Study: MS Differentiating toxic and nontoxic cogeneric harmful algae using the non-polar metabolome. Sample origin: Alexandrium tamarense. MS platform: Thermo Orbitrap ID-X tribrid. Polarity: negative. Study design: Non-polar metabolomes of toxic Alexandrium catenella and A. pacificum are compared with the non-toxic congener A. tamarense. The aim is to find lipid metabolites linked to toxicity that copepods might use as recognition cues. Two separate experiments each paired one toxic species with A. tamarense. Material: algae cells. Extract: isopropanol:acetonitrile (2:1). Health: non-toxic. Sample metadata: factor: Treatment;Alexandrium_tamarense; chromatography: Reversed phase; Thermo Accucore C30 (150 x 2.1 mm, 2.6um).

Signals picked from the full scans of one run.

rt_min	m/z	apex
9.46	463.023	8.3e4
9.47	451.039	1.1e5
9.47	483.046	8.6e4
9.50	601.029	1.3e5
9.50	445.012	8.9e4
9.52	519.027	1.3e5
9.52	338.988	8.4e4
9.53	661.030	8.7e4
9.53	339.008	8.6e4
9.59	515.016	9.7e4
9.59	561.036	8.7e4
9.61	365.004	8.3e4
9.62	583.038	1.1e5
9.64	551.037	1.1e5
9.65	451.003	1.1e5
9.68	351.008	9.2e4
9.70	455.014	1.6e5
9.72	315.007	1.0e5
9.79	665.042	8.6e4
9.80	593.082	1.8e5
9.80	587.013	9.1e4
9.82	533.006	8.7e4
9.83	469.030	1.8e5
9.83	501.000	8.2e4
9.84	368.999	9.1e4
9.85	283.001	1.0e5
9.86	499.021	8.7e4
9.89	333.018	8.4e4
9.90	501.036	1.2e5
9.91	633.036	1.1e5
9.91	565.048	9.6e4
9.91	339.007	8.8e4
9.91	490.995	8.3e4
9.97	383.014	9.8e4
9.98	647.052	9.9e4
10.05	351.008	9.3e4
10.10	661.068	9.6e4
10.22	268.986	9.3e4
10.25	350.988	9.5e4
10.34	332.998	1.1e5
10.39	173.435	8.9e4
10.45	374.906	2.1e5
10.48	581.526	8.2e4
10.49	706.812	1.1e5
10.51	238.932	1.1e5
10.54	173.436	9.1e4
10.54	397.010	8.8e4
10.55	432.865	8.3e4
10.73	629.043	8.2e4
10.79	500.853	1.2e5
10.86	611.095	1.0e5
10.86	631.040	9.2e4
10.88	442.894	3.0e5
10.91	657.075	9.8e4
10.92	645.056	1.0e5
10.94	580.865	1.2e5
10.94	643.059	1.0e5
10.96	636.827	1.3e5
11.02	248.961	4.6e5
11.02	595.082	8.6e4
11.04	784.828	1.0e5
11.05	306.919	1.7e5
11.06	623.113	9.9e4
11.12	659.071	1.0e5
11.20	625.110	1.0e5
11.21	510.882	3.4e5
11.22	638.824	9.0e4
11.23	840.790	1.3e5
11.24	704.815	1.5e5
11.24	568.839	1.3e5
11.24	774.799	1.0e5
11.27	1265.982	1.3e5
11.35	772.802	1.4e5
11.36	609.098	1.0e5
11.41	578.868	3.8e5
11.45	716.841	1.2e5
11.45	512.879	1.2e5
11.46	782.831	3.1e5
11.47	648.853	1.3e5
11.47	233.005	8.7e4
11.48	173.436	8.2e4
11.49	714.844	3.5e5
11.49	570.837	8.8e4
11.54	444.891	1.1e5
11.56	637.129	9.1e4
11.61	908.777	9.9e4
11.67	646.856	3.6e5
11.67	852.816	9.6e4
11.68	918.806	1.9e5
11.69	1054.781	9.9e4
11.70	850.819	2.5e5
11.70	685.864	1.2e5
11.70	218.989	1.1e5
11.70	1122.769	9.3e4
11.71	986.794	1.7e5
11.71	740.846	9.9e4
11.72	719.858	1.1e5
11.72	753.852	1.0e5
11.72	855.833	8.9e4
11.73	244.986	9.2e4
11.73	501.036	8.5e4
11.73	996.823	4.3e5
11.73	1064.810	3.3e5
11.73	826.854	2.3e5
11.73	1132.798	2.0e5
11.73	1200.786	1.9e5
11.73	962.829	1.7e5
11.73	821.840	1.1e5
11.73	787.846	1.0e5
11.73	1336.760	1.0e5
11.73	387.026	9.7e4
11.73	604.871	9.6e4
11.74	758.866	2.8e5
11.74	690.879	2.4e5
11.74	341.004	1.8e5
11.74	1030.817	1.4e5
11.74	1098.804	1.3e5
11.74	358.994	1.1e5
11.74	1166.792	1.0e5
11.74	672.859	1.0e5
11.74	226.995	9.7e4
11.74	889.827	8.8e4
11.74	923.821	8.7e4
11.75	180.973	2.7e5
11.75	894.841	2.0e5
11.75	308.998	1.3e5
11.75	1268.772	1.1e5
11.75	622.891	9.8e4
11.76	1011.571	3.2e5
11.76	437.023	1.3e5
11.76	355.019	1.3e5
11.76	368.999	9.1e4
11.76	401.005	8.7e4
11.76	194.989	8.3e4
11.77	589.901	1.5e5
11.77	759.368	9.7e4
11.77	1234.779	8.4e4
11.78	808.834	9.0e4
11.80	174.956	1.1e5
11.80	397.889	9.6e4
11.83	662.841	1.2e5
11.83	730.829	1.0e5
11.83	934.792	9.4e4
11.83	866.804	9.4e4
11.83	798.816	8.4e4
11.84	458.880	1.3e5
11.84	594.854	1.2e5
11.84	526.868	9.7e4
11.84	159.975	9.0e4
11.84	322.904	8.2e4
11.86	254.917	1.0e5
11.86	390.892	8.9e4
11.86	844.595	2.0e5
11.86	765.483	1.2e5
11.94	212.911	1.4e5
